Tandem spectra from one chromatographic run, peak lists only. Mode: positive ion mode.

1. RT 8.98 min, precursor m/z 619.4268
mz,intensity
125.998,18
166.081,28
172.096,17
182.077,40
247.938,18
287.948,31
289.945,29
329.948,21
331.950,30
333.942,33
350.944,25
351.962,22
373.960,18
393.964,52
413.974,52
415.976,31
455.983,50
457.980,31
475.991,33
477.986,55
478.996,36
540.002,56
558.014,41
619.428,100

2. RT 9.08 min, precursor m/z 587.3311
mz,intensity
148.074,6
174.089,8
220.074,12
244.075,6
273.134,3
336.228,8
353.228,5
366.240,23
367.239,4
398.211,4
567.356,3
587.329,100

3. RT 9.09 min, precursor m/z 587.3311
mz,intensity
119.088,2
174.087,2
188.106,2
219.069,2
220.077,13
221.078,2
244.080,4
284.194,2
327.176,2
352.232,4
366.240,20
367.243,9
398.218,5
431.189,3
587.330,100

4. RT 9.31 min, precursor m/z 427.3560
mz,intensity
109.101,5
167.113,11
174.991,5
205.195,11
223.171,9
254.736,7
349.271,100
350.273,34
385.203,6
385.228,12
427.355,19

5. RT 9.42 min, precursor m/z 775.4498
mz,intensity
117.092,4
179.115,3
188.106,3
219.158,3
226.168,3
241.144,3
336.227,3
358.174,3
366.240,10
367.245,3
368.204,11
379.261,3
384.264,3
400.232,4
416.219,8
432.200,17
433.201,6
434.201,4
435.203,4
477.297,4
491.313,3
504.321,3
563.372,3
569.869,3
607.403,7
652.444,2
753.494,3
775.451,100

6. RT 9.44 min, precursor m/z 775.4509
mz,intensity
117.090,2
148.072,5
173.121,2
174.089,4
175.095,2
188.104,2
220.076,2
268.172,2
300.139,3
336.229,2
352.224,2
353.239,2
366.239,12
367.243,3
368.201,8
369.204,2
384.193,3
398.211,2
400.228,5
416.220,2
432.200,12
433.200,3
549.364,3
550.349,2
665.443,2
723.480,2
767.514,2
775.450,100

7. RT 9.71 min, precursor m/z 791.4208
mz,intensity
117.090,9
174.089,100
175.092,20
175.135,8
177.076,8
198.973,10
205.142,14
232.114,9
252.160,10
254.152,10
277.199,10
322.214,56
323.215,16
338.212,9
353.229,15
354.238,8
415.215,84
416.216,28
417.216,8
448.302,8
491.313,9
549.355,8
621.422,11
648.426,8
652.432,11
710.486,8
753.510,9
791.422,44

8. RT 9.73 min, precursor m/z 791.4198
mz,intensity
117.092,8
161.117,9
173.118,10
174.089,100
175.093,11
192.099,10
228.133,8
241.141,9
321.210,9
322.215,79
323.215,13
338.206,15
353.233,20
375.235,12
415.216,63
416.218,29
417.219,14
446.776,9
468.298,8
637.405,11
651.429,11
665.445,9
679.474,8
709.460,8
723.484,9
768.519,8
789.461,9
791.422,39

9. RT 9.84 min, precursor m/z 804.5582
mz,intensity
101.062,14
115.074,14
117.090,17
123.091,11
147.104,9
161.116,8
173.117,13
186.129,12
205.145,16
219.159,13
231.157,8
259.168,10
277.205,8
313.221,7
317.196,9
335.248,7
337.235,11
413.264,100
414.269,41
416.221,9
481.750,9
505.331,9
506.335,10
607.394,10
665.430,8
686.450,9
709.472,10
804.554,8

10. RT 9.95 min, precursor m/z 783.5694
mz,intensity
143.109,2
161.116,2
173.115,3
175.130,2
188.139,2
189.015,2
219.155,3
233.177,2
301.142,3
302.141,2
392.301,2
393.297,100
394.300,28
395.302,2
413.266,40
414.269,13
415.273,2
433.280,2
447.295,2
491.316,2
535.352,2
564.390,2
607.399,2
651.424,2
704.968,2
753.496,2
767.513,2
781.513,2

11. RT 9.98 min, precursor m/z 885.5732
mz,intensity
95.083,6
115.079,6
159.139,7
189.010,5
219.158,5
255.190,8
273.169,6
301.138,9
313.270,6
321.234,5
413.266,54
414.273,13
474.325,5
494.560,13
495.301,100
495.364,11
495.572,5
496.302,41
497.307,13
497.366,6
505.340,6
535.343,5
536.354,5
625.522,8
651.452,6
666.439,5
883.557,8
885.576,13

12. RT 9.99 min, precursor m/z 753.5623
mz,intensity
301.140,3
363.288,100
364.290,19
365.293,2
413.266,32
414.269,8
415.275,2
621.416,1

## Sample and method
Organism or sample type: Cyanobacteria
Mass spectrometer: maXis
Project: Cyanobacteria Plate 32 33 34
Keywords: cyanobacterial extracts
